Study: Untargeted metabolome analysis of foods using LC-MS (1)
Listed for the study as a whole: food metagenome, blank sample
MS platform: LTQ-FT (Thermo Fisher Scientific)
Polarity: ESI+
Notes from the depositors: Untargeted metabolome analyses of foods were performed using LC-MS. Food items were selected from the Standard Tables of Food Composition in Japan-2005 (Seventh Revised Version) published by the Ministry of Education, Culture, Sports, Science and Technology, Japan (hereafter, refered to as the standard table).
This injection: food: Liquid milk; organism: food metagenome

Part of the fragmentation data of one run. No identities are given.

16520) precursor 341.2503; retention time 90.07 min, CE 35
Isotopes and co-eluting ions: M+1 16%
- over 20%: 323.281
- 5 to 20%: 187.152
- up to 5%: 313.165, 168.951, 173.051, 247.293, 305.319, 299.222, 211.207, 120.915

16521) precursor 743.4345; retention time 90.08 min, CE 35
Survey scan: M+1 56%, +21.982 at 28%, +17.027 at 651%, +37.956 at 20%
- over 20%: 531.123, 639.255, 417.217, 373.370, 515.371, 551.222, 655.307, 265.034, 329.142

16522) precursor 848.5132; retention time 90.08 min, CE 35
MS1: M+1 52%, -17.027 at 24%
- over 20%: 831.285
- 5 to 20%: 595.094, 743.386, 480.528, 419.318, 485.081, 727.442
- up to 5%: 352.976, 660.115, 508.890

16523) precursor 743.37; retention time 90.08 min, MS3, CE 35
- over 20%: 639.328, 551.410, 373.395, 724.712
- 5 to 20%: 251.241, 637.249, 699.601, 327.307, 416.890, 315.314

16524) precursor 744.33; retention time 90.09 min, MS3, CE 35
- over 20%: 699.995, 594.551, 508.060, 309.240, 640.329, 341.549, 637.918, 401.829, 356.415
- 5 to 20%: 574.648

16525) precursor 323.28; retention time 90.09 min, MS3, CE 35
- over 20%: 305.342, 183.031, 169.109, 247.294
- 5 to 20%: 245.278, 277.373, 120.761, 205.110, 157.072, 287.325

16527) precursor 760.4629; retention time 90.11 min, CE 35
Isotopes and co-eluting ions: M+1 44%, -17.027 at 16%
- over 20%: 744.288
- 5 to 20%: 743.628, 640.279, 374.254, 656.248
- up to 5%: 596.141, 552.503, 593.028, 329.198, 330.117

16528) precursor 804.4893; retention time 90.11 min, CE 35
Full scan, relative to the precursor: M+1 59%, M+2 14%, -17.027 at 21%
- over 20%: 787.352
- 5 to 20%: 683.250, 743.198, 785.797
- up to 5%: 549.081, 397.381, 567.425, 400.759, 593.418, 699.308

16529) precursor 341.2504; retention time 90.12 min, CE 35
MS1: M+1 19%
- over 20%: 323.330
- up to 5%: 305.285, 313.244, 211.199, 247.239, 259.036, 143.050, 187.042, 171.128, 131.001

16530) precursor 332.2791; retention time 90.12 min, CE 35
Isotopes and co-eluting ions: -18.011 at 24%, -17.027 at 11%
- over 20%: 314.353, 279.324, 282.855, 315.204, 290.965
- 5 to 20%: 323.259, 177.120, 245.896, 197.172, 121.952

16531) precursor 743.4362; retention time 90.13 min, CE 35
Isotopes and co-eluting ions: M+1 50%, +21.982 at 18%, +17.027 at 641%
- over 20%: 401.115, 269.022, 550.826, 472.451, 373.288, 699.250, 417.194, 313.028, 655.315, 670.734

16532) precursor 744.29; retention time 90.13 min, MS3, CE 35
- over 20%: 464.679, 726.346, 373.482, 264.898, 223.476
- 5 to 20%: 552.197, 251.332

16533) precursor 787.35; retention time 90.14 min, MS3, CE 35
- over 20%: 373.278, 307.145, 683.292, 743.331, 608.519, 425.591, 707.441
- 5 to 20%: 699.319

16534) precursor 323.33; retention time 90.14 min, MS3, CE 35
- over 20%: 305.308, 197.102, 183.161, 168.938, 154.941, 213.208, 287.225, 247.267, 245.471, 137.083

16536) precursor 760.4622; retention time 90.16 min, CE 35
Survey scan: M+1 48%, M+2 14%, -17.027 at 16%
- over 20%: 744.237
- 5 to 20%: 373.713, 638.769, 640.449, 270.110
- up to 5%: 418.226, 700.177, 743.434, 417.349, 612.272

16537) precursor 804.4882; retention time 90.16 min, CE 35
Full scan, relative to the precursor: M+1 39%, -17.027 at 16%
- over 20%: 787.270
- 5 to 20%: 683.539, 491.241, 681.322
- up to 5%: 419.411, 399.165, 445.428, 397.331, 319.850, 256.981

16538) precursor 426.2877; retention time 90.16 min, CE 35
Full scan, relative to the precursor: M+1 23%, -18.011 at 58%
- over 20%: 408.285, 407.478, 409.389, 384.314
- 5 to 20%: 271.189, 377.180, 181.053, 390.885, 341.058, 366.139

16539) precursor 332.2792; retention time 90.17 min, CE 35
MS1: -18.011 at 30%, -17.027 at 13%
- over 20%: 314.710, 227.034, 239.241, 301.046, 232.226
- 5 to 20%: 283.009, 154.987, 296.964, 271.964, 222.889

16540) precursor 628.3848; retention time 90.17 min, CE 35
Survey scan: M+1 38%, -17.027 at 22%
- over 20%: 611.266
- 5 to 20%: 567.208, 507.290
- up to 5%: 579.678, 596.650, 403.233, 561.347, 194.950, 373.165, 225.114

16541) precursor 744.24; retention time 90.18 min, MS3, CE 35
- over 20%: 265.719, 428.305, 489.107, 510.458

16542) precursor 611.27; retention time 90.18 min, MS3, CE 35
- over 20%: 507.291, 313.370, 265.225
- 5 to 20%: 489.089, 523.262, 225.340, 419.477
- up to 5%: 417.067, 401.459, 221.230

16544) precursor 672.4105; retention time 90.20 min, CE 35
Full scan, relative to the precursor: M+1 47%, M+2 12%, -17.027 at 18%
- over 20%: 655.273
- 5 to 20%: 551.391
- up to 5%: 225.265, 375.104, 463.395, 372.989, 637.241, 611.134, 313.018, 549.091

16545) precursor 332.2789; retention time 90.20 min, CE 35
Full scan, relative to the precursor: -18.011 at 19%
- over 20%: 278.937, 269.254, 125.084, 261.166, 111.004, 257.102, 210.053
- 5 to 20%: 287.261, 227.145, 268.044

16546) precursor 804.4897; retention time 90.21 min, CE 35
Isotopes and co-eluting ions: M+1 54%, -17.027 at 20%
- over 20%: 787.242
- 5 to 20%: 373.207, 683.263, 720.674, 277.346, 725.264, 486.370, 593.182
- up to 5%: 309.154, 397.353

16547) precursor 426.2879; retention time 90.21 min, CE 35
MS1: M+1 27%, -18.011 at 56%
- over 20%: 408.485, 407.849, 339.377
- 5 to 20%: 376.044, 365.998, 403.154, 385.117, 390.823, 213.069, 409.157

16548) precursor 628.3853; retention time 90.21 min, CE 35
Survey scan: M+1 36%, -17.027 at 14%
- over 20%: 611.249
- 5 to 20%: 507.213
- up to 5%: 225.112, 251.146, 373.186, 220.875, 419.054, 559.369, 523.274

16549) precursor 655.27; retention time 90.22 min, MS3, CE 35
- over 20%: 551.321, 225.050, 373.230, 567.457, 463.353, 401.206
- 5 to 20%: 447.422, 268.758, 359.073, 249.162

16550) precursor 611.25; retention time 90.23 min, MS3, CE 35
- over 20%: 507.178, 373.245
- 5 to 20%: 313.192, 399.285, 269.263, 265.103, 437.633, 463.242, 311.341, 417.173

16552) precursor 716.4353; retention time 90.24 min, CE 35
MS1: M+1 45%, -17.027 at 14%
- over 20%: 700.292, 699.306
- 5 to 20%: 595.315, 596.335, 373.205, 417.041, 656.050
- up to 5%: 594.257, 682.146, 611.256

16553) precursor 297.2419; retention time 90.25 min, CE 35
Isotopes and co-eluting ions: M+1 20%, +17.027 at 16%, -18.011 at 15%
- over 20%: 279.269, 239.214
- 5 to 20%: 221.114, 237.239
- up to 5%: 255.191, 139.105, 211.266, 196.992, 257.050, 287.986

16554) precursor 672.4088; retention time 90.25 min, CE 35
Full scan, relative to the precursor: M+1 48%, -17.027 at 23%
- over 20%: 655.291
- 5 to 20%: 551.284, 373.238
- up to 5%: 417.198, 463.179, 636.993, 616.076, 500.535, 611.276, 400.924

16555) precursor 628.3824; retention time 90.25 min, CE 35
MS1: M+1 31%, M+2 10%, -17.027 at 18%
- over 20%: 611.291
- 5 to 20%: 507.168, 567.263
- up to 5%: 561.002, 308.743, 504.672, 563.991, 225.095, 373.318, 313.084

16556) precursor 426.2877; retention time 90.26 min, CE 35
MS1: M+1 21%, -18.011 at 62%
- over 20%: 408.408, 407.782, 391.216, 263.137, 357.298
- 5 to 20%: 328.680, 215.085, 268.111, 279.165, 365.154

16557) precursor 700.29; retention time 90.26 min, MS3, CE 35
- over 20%: 619.702, 373.272, 505.358, 507.952, 296.298, 552.299, 313.165, 551.443, 596.203, 403.511

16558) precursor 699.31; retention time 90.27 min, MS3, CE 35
- over 20%: 595.190, 313.234, 654.770, 234.297, 488.744, 341.299, 575.202
- 5 to 20%: 373.190, 401.461, 655.430

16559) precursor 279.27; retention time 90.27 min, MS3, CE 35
- over 20%: 261.235, 221.096, 202.951, 168.975, 201.302, 243.305, 109.133, 237.318, 167.151, 94.997

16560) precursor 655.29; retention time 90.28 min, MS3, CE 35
- over 20%: 551.307
- 5 to 20%: 373.294, 461.168, 447.332, 331.405, 611.349, 372.691
- up to 5%: 311.439, 533.525, 517.409

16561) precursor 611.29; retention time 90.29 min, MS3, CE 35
- over 20%: 507.260
- 5 to 20%: 373.208, 223.157, 308.881, 593.300, 225.136, 176.913, 315.289, 554.538, 514.324

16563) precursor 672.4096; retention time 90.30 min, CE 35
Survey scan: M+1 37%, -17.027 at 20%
- over 20%: 655.267
- 5 to 20%: 551.221
- up to 5%: 567.444, 549.206, 417.022, 653.275, 225.117, 313.234, 419.048, 611.244

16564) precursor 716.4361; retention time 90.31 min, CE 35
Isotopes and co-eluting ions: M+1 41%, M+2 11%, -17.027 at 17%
- over 20%: 700.338, 699.277
- 5 to 20%: 595.176, 596.258, 251.183
- up to 5%: 655.221, 656.221, 418.025, 608.739, 374.247

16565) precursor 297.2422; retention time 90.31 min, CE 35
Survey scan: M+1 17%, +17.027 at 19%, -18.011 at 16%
- over 20%: 279.170, 239.124
- 5 to 20%: 237.128, 196.908, 221.253, 257.062
- up to 5%: 139.022, 152.957, 179.065, 243.283

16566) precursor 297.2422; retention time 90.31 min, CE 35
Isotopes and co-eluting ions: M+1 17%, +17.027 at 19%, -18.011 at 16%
- over 20%: 281.272, 263.259
- 5 to 20%: 211.181, 170.786
- up to 5%: 245.290, 178.966, 193.216, 183.164, 147.008, 139.069

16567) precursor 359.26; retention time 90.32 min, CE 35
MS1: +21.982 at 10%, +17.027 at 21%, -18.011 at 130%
- over 20%: 341.208, 251.220
- 5 to 20%: 265.202
- up to 5%: 247.112, 313.086, 323.364, 223.225, 185.030, 315.304, 123.107

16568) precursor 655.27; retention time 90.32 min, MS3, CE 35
- over 20%: 551.396, 225.104, 611.462, 506.935, 372.965, 463.092, 593.029, 444.965, 359.145
- 5 to 20%: 193.203

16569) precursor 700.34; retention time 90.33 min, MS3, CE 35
- over 20%: 596.363, 264.907, 611.464, 419.220, 448.135, 356.261, 250.093, 488.456, 593.549, 612.267

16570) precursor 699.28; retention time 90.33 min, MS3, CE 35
- over 20%: 595.370, 507.449, 445.271, 373.240, 655.342, 611.053, 210.777, 566.726, 293.175, 227.268

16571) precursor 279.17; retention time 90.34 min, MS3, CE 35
- over 20%: 261.197, 243.221, 221.049, 182.989, 237.130, 94.764, 203.214, 179.261, 147.044, 109.047

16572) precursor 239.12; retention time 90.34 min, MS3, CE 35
- over 20%: 203.193, 147.195, 163.214, 96.999, 179.264

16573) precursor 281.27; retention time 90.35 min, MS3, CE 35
- over 20%: 263.189, 245.297, 225.346
- 5 to 20%: 109.011, 137.249, 155.130, 239.407, 213.288, 145.110, 151.014

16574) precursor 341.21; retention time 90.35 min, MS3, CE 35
- over 20%: 251.311, 233.297, 121.113, 323.360, 247.266
- 5 to 20%: 158.879, 173.044, 148.969, 151.028, 132.954

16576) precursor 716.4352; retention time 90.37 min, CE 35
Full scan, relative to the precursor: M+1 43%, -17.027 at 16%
- over 20%: 699.234
- 5 to 20%: 595.264
- up to 5%: 373.249, 593.250, 655.348, 311.180, 355.305, 417.035, 265.042, 225.177

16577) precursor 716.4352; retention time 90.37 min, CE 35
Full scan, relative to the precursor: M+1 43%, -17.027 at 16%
- over 20%: 699.237, 700.235
- 5 to 20%: 595.305, 596.292
- up to 5%: 373.230, 611.429, 594.173, 656.393, 418.127, 313.033

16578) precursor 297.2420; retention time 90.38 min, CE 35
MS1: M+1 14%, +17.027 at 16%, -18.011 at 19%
- over 20%: 279.262
- 5 to 20%: 239.166, 237.282, 197.112, 261.168, 203.231
- up to 5%: 211.123, 255.157, 219.155, 139.014

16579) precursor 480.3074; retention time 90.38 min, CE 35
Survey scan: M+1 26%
- over 20%: 462.204, 339.373
- 5 to 20%: 419.311
- up to 5%: 463.306, 444.546, 436.499, 413.062, 321.156, 471.658, 225.161

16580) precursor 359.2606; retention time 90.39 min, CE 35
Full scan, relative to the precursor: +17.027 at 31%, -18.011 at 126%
- over 20%: 341.291, 251.221
- 5 to 20%: 265.303, 247.162, 315.187
- up to 5%: 133.001, 219.181, 298.042, 176.919, 285.218

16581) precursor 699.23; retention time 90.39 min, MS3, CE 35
- over 20%: 595.296, 373.257, 314.802
- 5 to 20%: 295.078, 567.057, 401.038, 375.270, 338.996, 308.991, 218.602

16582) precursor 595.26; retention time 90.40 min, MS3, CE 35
- over 20%: 313.213, 491.456, 269.216, 468.841

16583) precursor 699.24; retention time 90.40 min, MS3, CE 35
- over 20%: 595.248, 373.303, 251.075, 655.460, 654.844
- 5 to 20%: 307.343, 295.348, 400.792, 489.376, 328.899

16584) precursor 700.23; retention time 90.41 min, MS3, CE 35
- over 20%: 270.365, 595.182, 682.431, 373.243, 656.454, 508.105, 417.293, 595.970, 596.704, 249.174

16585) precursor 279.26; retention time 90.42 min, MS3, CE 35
- over 20%: 261.163, 221.326, 237.305, 183.187, 81.071, 106.922, 243.062, 159.125, 197.212
- 5 to 20%: 219.109

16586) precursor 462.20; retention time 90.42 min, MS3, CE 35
- over 20%: 308.235, 419.258, 265.148, 334.804
- 5 to 20%: 171.078

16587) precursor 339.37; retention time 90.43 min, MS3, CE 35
- over 20%: 109.059, 107.197, 114.965, 176.954, 135.088, 111.290

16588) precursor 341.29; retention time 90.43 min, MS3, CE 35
- over 20%: 233.319, 247.339, 191.117, 251.604, 313.184, 119.041, 323.322, 120.987, 187.126, 159.029

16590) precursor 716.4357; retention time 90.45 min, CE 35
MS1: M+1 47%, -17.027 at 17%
- over 20%: 699.268
- 5 to 20%: 595.301
- up to 5%: 417.005, 611.073, 373.233, 269.188, 461.180, 225.254, 655.273, 401.264

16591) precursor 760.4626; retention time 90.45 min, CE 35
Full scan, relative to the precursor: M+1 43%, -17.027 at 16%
- over 20%: 743.239
- 5 to 20%: 639.210, 373.214, 655.463
- up to 5%: 309.117, 505.176, 489.334, 472.206, 315.072, 416.700

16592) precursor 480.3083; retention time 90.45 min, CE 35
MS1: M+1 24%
- over 20%: 462.226, 339.390
- up to 5%: 312.324, 462.846, 419.666, 463.536, 439.148, 171.165, 419.015, 446.322

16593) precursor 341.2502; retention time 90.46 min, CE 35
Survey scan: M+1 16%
- over 20%: 323.291
- up to 5%: 247.285, 313.292, 205.161, 305.341, 131.073, 108.843, 162.890, 186.970, 272.741

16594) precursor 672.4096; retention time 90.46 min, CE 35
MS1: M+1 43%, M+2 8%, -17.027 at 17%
- over 20%: 656.264
- 5 to 20%: 655.367, 552.343
- up to 5%: 551.256, 568.413, 446.185, 417.669, 225.192, 598.464, 418.364

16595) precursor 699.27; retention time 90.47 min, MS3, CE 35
- over 20%: 595.317, 373.259, 401.201
- 5 to 20%: 507.338, 655.437, 295.057, 339.671, 311.337, 523.163, 269.138

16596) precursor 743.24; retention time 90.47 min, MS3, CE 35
- over 20%: 296.759, 509.422, 214.488, 281.459, 373.392, 680.379, 699.135

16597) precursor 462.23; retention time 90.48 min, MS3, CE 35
- over 20%: 419.168, 265.336
- 5 to 20%: 145.198, 306.898, 443.346, 312.486, 377.079

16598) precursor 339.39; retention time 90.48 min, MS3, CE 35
- over 20%: 108.991, 132.883, 148.953, 279.373

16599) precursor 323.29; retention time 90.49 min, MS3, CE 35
- over 20%: 305.328, 168.973, 183.086, 245.130, 287.316, 265.121, 277.156, 295.289
- 5 to 20%: 247.397, 179.253

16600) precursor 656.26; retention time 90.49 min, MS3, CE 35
- over 20%: 552.271, 551.638, 261.272, 374.594, 373.319, 463.990, 327.149, 418.225
- 5 to 20%: 201.631, 225.576

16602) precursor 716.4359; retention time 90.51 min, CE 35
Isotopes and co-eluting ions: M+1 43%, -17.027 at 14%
- over 20%: 699.369
- 5 to 20%: 595.207, 373.200
- up to 5%: 639.848, 417.137, 592.857, 549.169, 313.184, 401.108, 265.216

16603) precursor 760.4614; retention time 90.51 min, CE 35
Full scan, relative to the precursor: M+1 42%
- over 20%: 743.246
- 5 to 20%: 639.292, 699.109, 373.222
- up to 5%: 357.251, 309.022, 549.107, 251.255, 417.130, 611.258

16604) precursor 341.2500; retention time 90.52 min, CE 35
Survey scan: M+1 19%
- over 20%: 323.296
- up to 5%: 187.109, 305.250, 247.167, 143.056, 130.963, 295.213, 173.076, 223.106, 287.361

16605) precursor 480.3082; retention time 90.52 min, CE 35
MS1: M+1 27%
- over 20%: 462.321
- 5 to 20%: 419.235
- up to 5%: 325.132, 452.333, 297.353, 463.343, 333.036, 263.230, 418.043, 326.253

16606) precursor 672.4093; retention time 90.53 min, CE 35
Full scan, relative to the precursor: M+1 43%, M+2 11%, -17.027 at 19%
- over 20%: 656.296, 655.434
- 5 to 20%: 552.256, 551.238
- up to 5%: 374.293, 445.126, 401.174, 612.390, 418.183, 309.101

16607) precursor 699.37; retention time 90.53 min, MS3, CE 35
- over 20%: 595.173, 373.364, 611.415, 313.096, 505.269
- 5 to 20%: 462.994, 416.528, 375.319, 294.997, 401.167

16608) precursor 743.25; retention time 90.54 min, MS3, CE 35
- over 20%: 724.651, 549.290, 401.581, 225.171, 670.966, 533.323, 419.393
- 5 to 20%: 371.579

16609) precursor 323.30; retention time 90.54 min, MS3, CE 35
- over 20%: 305.227, 183.076, 169.051
- 5 to 20%: 245.246, 247.225, 197.152, 295.007, 287.325, 205.026, 155.040

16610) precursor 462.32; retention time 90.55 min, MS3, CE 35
- over 20%: 418.810, 444.355, 419.575, 265.226, 308.227, 332.562, 184.106

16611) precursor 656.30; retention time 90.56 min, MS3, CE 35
- over 20%: 552.149, 568.262, 550.736, 638.066
- 5 to 20%: 269.180, 265.066, 235.153, 462.024, 226.052, 270.082

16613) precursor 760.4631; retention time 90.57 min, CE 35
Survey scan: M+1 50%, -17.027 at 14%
- over 20%: 743.330
- 5 to 20%: 639.408, 373.195, 655.420
- up to 5%: 353.132, 507.254, 445.164, 295.102, 550.708, 436.511

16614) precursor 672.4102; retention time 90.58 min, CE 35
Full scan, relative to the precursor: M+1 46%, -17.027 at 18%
- over 20%: 656.352
- 5 to 20%: 655.187, 552.285
- up to 5%: 551.379, 612.409, 330.657, 568.424, 507.990, 511.203, 528.303

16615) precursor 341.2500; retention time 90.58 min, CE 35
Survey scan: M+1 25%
- over 20%: 323.260
- 5 to 20%: 187.080
- up to 5%: 143.095, 247.102, 295.318, 305.316, 172.948, 299.320, 121.006, 159.037

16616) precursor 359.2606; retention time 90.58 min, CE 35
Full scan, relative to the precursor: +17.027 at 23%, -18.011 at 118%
- over 20%: 341.297, 251.242
- 5 to 20%: 265.261
- up to 5%: 172.819, 328.146, 201.084, 187.143, 261.071, 340.052, 315.360

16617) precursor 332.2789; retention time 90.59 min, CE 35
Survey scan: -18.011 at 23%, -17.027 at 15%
- over 20%: 314.186, 279.269, 141.101, 315.041, 226.793, 237.140, 288.315, 171.111, 189.100, 241.184

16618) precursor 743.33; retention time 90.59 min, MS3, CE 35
- over 20%: 639.565, 401.197, 698.752, 373.462
- 5 to 20%: 699.460, 626.532, 419.355

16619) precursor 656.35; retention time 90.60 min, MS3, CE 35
- over 20%: 552.378, 373.957, 551.300
- 5 to 20%: 464.266, 638.130, 270.399, 235.096, 313.025, 374.615, 359.187

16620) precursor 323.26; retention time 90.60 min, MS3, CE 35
- over 20%: 305.309, 169.035, 183.086, 197.083, 247.323
- 5 to 20%: 287.272, 151.186, 245.289, 175.080, 265.283

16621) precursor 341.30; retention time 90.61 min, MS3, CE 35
- over 20%: 233.230, 121.107, 251.184, 149.257, 158.857
- 5 to 20%: 323.283, 136.899, 311.577, 163.397, 144.762

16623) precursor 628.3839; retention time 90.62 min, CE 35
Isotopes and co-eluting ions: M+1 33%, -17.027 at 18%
- over 20%: 611.248
- 5 to 20%: 507.266
- up to 5%: 523.457, 416.853, 344.386, 618.773, 461.234, 309.073, 419.068

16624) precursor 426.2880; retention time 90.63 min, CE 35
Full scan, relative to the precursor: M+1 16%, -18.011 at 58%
- over 20%: 408.128, 377.129
- 5 to 20%: 391.169, 409.210, 357.982, 389.420, 185.940, 388.313, 385.016, 242.923

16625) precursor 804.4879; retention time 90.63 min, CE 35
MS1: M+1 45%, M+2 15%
- over 20%: 787.438, 786.796
- 5 to 20%: 417.190, 683.288, 373.270, 681.177
- up to 5%: 577.410, 309.132, 353.423, 743.127

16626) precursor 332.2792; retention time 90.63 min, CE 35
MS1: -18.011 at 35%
- over 20%: 279.344, 304.020, 227.132, 301.012, 315.300, 291.120, 137.164, 215.274, 209.112, 134.910

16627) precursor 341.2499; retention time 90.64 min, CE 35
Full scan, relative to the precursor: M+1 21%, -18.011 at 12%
- over 20%: 325.257
- 5 to 20%: 307.242
- up to 5%: 301.284, 299.162, 249.207, 123.048, 247.192, 174.953, 239.081

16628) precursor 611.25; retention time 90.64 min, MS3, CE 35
- over 20%: 507.231
- 5 to 20%: 373.200, 225.268, 401.031, 249.327, 416.471, 403.388, 239.116, 567.238, 269.099

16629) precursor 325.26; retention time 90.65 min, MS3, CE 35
- over 20%: 247.457, 307.371, 171.198, 151.025, 298.044, 170.101, 156.825, 245.348, 203.082, 212.903

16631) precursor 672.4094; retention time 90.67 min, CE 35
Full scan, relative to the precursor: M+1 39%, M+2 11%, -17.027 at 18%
- over 20%: 655.254
- 5 to 20%: 551.396
- up to 5%: 373.280, 611.391, 567.254, 549.149, 463.245, 550.739, 416.974

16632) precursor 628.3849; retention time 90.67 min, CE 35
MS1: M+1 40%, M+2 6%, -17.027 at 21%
- over 20%: 611.237
- 5 to 20%: 507.302
- up to 5%: 504.926, 373.257, 523.209, 417.043, 575.268, 313.074

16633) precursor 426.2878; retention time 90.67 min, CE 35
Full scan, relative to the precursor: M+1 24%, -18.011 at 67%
- over 20%: 408.380, 390.272
- 5 to 20%: 391.352, 359.077, 153.135, 290.120, 377.218, 236.972, 123.080, 209.248

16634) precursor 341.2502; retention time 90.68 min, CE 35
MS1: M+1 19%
- over 20%: 325.296
- 5 to 20%: 301.365, 175.133, 307.107
- up to 5%: 299.189, 273.027, 323.317, 150.914, 308.221, 326.228

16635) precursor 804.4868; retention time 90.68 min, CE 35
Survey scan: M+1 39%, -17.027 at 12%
- over 20%: 787.274
- 5 to 20%: 787.877, 225.207, 725.291, 683.270, 357.308, 551.108, 463.489, 313.285, 265.237

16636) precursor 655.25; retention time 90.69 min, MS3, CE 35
- over 20%: 551.172, 463.372, 373.169
- 5 to 20%: 637.246, 549.343, 188.459, 225.109, 269.310, 210.981, 611.430

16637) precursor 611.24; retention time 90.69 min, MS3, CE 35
- over 20%: 507.337
- 5 to 20%: 373.298, 372.612, 471.328, 403.402, 313.141, 463.178
- up to 5%: 221.180, 329.167, 269.233

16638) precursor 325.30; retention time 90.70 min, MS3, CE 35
- over 20%: 307.361, 247.204
- 5 to 20%: 116.978, 185.119, 136.857, 183.137, 175.075, 145.150, 171.215, 151.002

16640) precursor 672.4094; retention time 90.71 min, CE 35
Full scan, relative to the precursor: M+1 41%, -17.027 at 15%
- over 20%: 655.261
- 5 to 20%: 551.312
- up to 5%: 567.147, 417.002, 373.233, 549.079, 637.306, 507.423, 295.284, 419.309

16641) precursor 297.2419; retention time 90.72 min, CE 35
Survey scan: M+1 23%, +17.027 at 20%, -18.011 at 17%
- over 20%: 279.216
- 5 to 20%: 239.166, 221.266
- up to 5%: 197.058, 211.182, 255.285, 261.175, 251.137, 167.103, 203.114

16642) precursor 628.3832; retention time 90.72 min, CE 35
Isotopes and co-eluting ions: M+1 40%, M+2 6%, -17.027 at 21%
- over 20%: 611.157
- up to 5%: 507.012, 496.540, 463.159, 417.376, 611.768, 593.120, 562.273, 373.313, 309.296

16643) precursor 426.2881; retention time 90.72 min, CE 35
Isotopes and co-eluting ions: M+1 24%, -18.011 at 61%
- over 20%: 408.171, 409.014, 378.196, 385.933, 352.165, 287.315, 234.248, 360.019
- 5 to 20%: 331.958, 345.041

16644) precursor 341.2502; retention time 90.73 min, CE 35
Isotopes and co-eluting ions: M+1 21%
- over 20%: 325.306
- 5 to 20%: 301.204, 299.289, 307.384
- up to 5%: 175.020, 297.710, 161.044, 270.958, 123.140, 207.034

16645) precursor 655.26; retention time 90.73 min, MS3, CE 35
- over 20%: 551.249
- 5 to 20%: 372.936, 507.144, 359.306, 225.177
- up to 5%: 444.901, 637.378, 419.413, 312.758, 271.091

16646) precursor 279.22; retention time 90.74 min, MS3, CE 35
- over 20%: 243.328, 261.364, 109.036, 133.202, 237.288, 183.113, 185.703, 122.750, 221.207, 233.652

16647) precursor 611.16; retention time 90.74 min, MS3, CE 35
- over 20%: 507.261
- 5 to 20%: 225.136, 403.261, 373.371, 567.297, 417.128
- up to 5%: 251.053, 328.342, 312.933, 463.148

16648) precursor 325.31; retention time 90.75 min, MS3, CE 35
- over 20%: 307.343, 247.273, 249.196
- 5 to 20%: 207.286, 123.089, 167.165, 245.245, 171.015, 185.180, 169.125

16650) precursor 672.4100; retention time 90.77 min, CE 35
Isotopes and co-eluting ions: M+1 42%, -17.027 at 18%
- over 20%: 655.258
- 5 to 20%: 551.261
- up to 5%: 549.147, 373.190, 507.462, 611.410, 639.798, 265.119, 463.109, 567.132
